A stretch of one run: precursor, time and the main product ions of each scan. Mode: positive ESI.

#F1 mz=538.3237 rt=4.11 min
{102.0668, 27};{111.0735, 5};{117.0908, 4};{124.0802, 11};{131.0701, 4};{133.0856, 100};{134.0886, 8};{146.0931, 11};{155.0984, 27};{168.1057, 5};{175.0947, 8};{177.1120, 96};{178.1156, 6};{199.1250, 36};{219.1214, 6};{221.1381, 67};{222.1405, 5};{243.1521, 35};{265.1640, 28};{283.1751, 7};{287.1754, 5};{309.1898, 10};{353.2158, 6};{371.2256, 5};{527.3049, 9};{527.8080, 6};{535.8186, 10};{536.3166, 9}

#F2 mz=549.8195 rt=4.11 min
{102.0666, 14};{124.0804, 8};{133.0860, 100};{134.0895, 8};{144.0764, 14};{155.0973, 10};{166.0888, 26};{177.1117, 60};{178.1142, 11};{188.1026, 24};{199.1248, 16};{210.1153, 23};{221.1380, 37};{230.1518, 10};{232.1282, 33};{243.1508, 20};{254.1420, 19};{265.1638, 22};{274.1779, 9};{276.1552, 11};{298.1692, 9};{309.1897, 9};{397.2423, 8};{538.8282, 14};{546.8397, 13};{547.3419, 12};{547.8428, 7};{549.8195, 10}

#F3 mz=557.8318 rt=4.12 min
{102.0677, 11};{124.0789, 16};{133.0858, 100};{144.0761, 16};{155.0978, 14};{175.0945, 8};{177.1120, 90};{188.1029, 14};{199.1257, 31};{210.1138, 10};{221.1378, 54};{232.1284, 12};{243.1501, 44};{254.1426, 14};{265.1630, 24};{276.1559, 9};{287.1751, 8};{309.1913, 8};{538.3282, 13};{546.8391, 30};{547.3422, 29};{547.8422, 10};{549.3170, 51};{549.8198, 23};{550.3214, 12};{555.3513, 26};{555.8547, 27};{557.8306, 65}

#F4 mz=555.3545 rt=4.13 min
{102.0661, 14};{124.0791, 18};{133.0857, 80};{134.0889, 13};{144.0771, 27};{166.0898, 16};{177.1115, 78};{178.1131, 10};{188.1033, 13};{210.1153, 17};{219.1230, 10};{221.1375, 34};{232.1285, 13};{243.1521, 14};{254.1433, 16};{265.1659, 23};{276.1556, 15};{397.2407, 11};{527.3022, 13};{538.3242, 14};{538.8298, 10};{546.8387, 100};{547.3404, 72};{547.8408, 29};{549.3168, 68};{549.8198, 35};{550.3198, 17};{555.3513, 75}

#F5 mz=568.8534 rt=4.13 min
{102.0668, 17};{124.0799, 17};{133.0859, 100};{144.0773, 8};{155.0985, 10};{166.0901, 9};{177.1120, 80};{178.1143, 13};{188.1035, 16};{199.1249, 16};{210.1151, 11};{221.1379, 53};{232.1289, 24};{243.1505, 21};{252.1662, 9};{254.1429, 20};{265.1647, 43};{276.1548, 13};{283.1759, 8};{287.1778, 9};{295.6905, 16};{296.1905, 10};{309.1907, 11};{317.7010, 11};{353.2173, 9};{560.3411, 19};{560.8411, 14};{568.8528, 43}

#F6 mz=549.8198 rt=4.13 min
{124.0804, 9};{133.0853, 100};{134.0896, 16};{144.0790, 23};{146.0926, 10};{166.0880, 21};{175.0944, 13};{177.1111, 99};{178.1150, 17};{188.1023, 40};{199.1226, 18};{210.1153, 17};{221.1373, 53};{230.1500, 11};{232.1299, 36};{237.1398, 9};{243.1517, 24};{252.1623, 14};{254.1415, 36};{265.1669, 20};{276.1567, 16};{283.1726, 20};{309.1909, 11};{393.2071, 10};{397.2435, 9};{546.8420, 24};{547.3441, 25};{547.8467, 13}

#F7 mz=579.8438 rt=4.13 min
{102.0662, 7};{124.0803, 9};{133.0856, 50};{144.0762, 13};{166.0907, 9};{177.1115, 44};{188.1027, 15};{210.1160, 7};{221.1389, 12};{232.1270, 9};{243.1552, 4};{254.1409, 10};{265.1632, 6};{276.1572, 7};{295.6909, 5};{309.1898, 5};{560.3402, 7};{560.8390, 6};{568.8528, 53};{569.3549, 32};{569.8542, 15};{570.3535, 5};{571.3307, 52};{571.8321, 33};{572.3340, 13};{577.3663, 60};{577.8683, 34};{579.8442, 100}

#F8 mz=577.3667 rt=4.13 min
{102.0681, 13};{124.0794, 8};{133.0857, 64};{134.0908, 6};{144.0764, 11};{155.0971, 7};{177.1115, 38};{178.1146, 9};{188.1021, 7};{210.1142, 8};{221.1374, 20};{232.1308, 8};{243.1517, 8};{254.1406, 12};{265.1648, 11};{276.1564, 7};{295.6895, 7};{298.1666, 9};{317.7040, 7};{560.3395, 15};{560.8419, 8};{568.8530, 100};{569.3546, 53};{569.8566, 17};{571.3310, 64};{571.8311, 30};{572.3341, 9};{577.3668, 87}

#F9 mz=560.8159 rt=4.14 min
{102.0674, 13};{111.0742, 4};{124.0804, 14};{133.0857, 72};{134.0885, 5};{146.0930, 7};{155.0980, 26};{168.1059, 5};{175.0968, 6};{177.1118, 100};{178.1146, 7};{199.1249, 39};{210.1161, 5};{221.1378, 62};{222.1400, 6};{243.1509, 34};{265.1640, 31};{283.1740, 4};{287.1771, 5};{309.1891, 9};{327.1988, 5};{353.2154, 5};{397.2410, 4};{538.3283, 4};{549.8223, 5};{557.8314, 4};{558.3326, 8};{560.8115, 12}

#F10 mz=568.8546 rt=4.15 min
{102.0674, 21};{124.0806, 21};{133.0852, 100};{134.0885, 8};{144.0768, 8};{166.0894, 17};{175.0969, 8};{177.1119, 84};{188.1030, 12};{199.1248, 15};{210.1149, 13};{221.1369, 47};{230.1528, 9};{232.1283, 10};{243.1512, 20};{254.1407, 18};{265.1634, 17};{274.1803, 9};{276.1538, 16};{287.1770, 8};{295.6915, 10};{296.1941, 9};{309.1886, 9};{353.2128, 11};{397.2449, 8};{560.3401, 13};{560.8458, 10};{568.8536, 35}

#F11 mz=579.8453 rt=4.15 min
{102.0674, 7};{124.0804, 12};{131.0706, 7};{133.0853, 87};{144.0750, 14};{155.0989, 9};{175.0966, 7};{177.1114, 64};{178.1143, 11};{188.1016, 8};{199.1244, 15};{210.1154, 12};{221.1383, 32};{243.1515, 20};{254.1414, 9};{265.1646, 25};{298.1685, 8};{560.3398, 8};{568.8525, 44};{569.3556, 24};{569.8555, 11};{570.3564, 8};{571.3312, 44};{571.8328, 28};{572.3336, 11};{577.3669, 38};{577.8683, 32};{579.8442, 100}

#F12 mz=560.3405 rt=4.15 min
{102.0673, 15};{117.0901, 6};{124.0798, 10};{133.0852, 89};{134.0902, 7};{146.0928, 15};{155.0987, 34};{166.0925, 5};{175.0948, 9};{177.1112, 100};{178.1152, 9};{188.1018, 5};{195.1217, 5};{199.1251, 44};{221.1372, 73};{222.1416, 5};{239.1461, 5};{243.1497, 42};{244.1548, 5};{265.1631, 37};{287.1772, 8};{309.1912, 13};{327.1995, 9};{353.2169, 7};{441.2735, 6};{549.3278, 9};{557.8315, 8};{558.3274, 8}

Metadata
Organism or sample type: Homo sapiens
Instrument: maXis
Study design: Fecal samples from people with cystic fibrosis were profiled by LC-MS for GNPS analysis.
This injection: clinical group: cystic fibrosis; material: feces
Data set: CF Fecal study
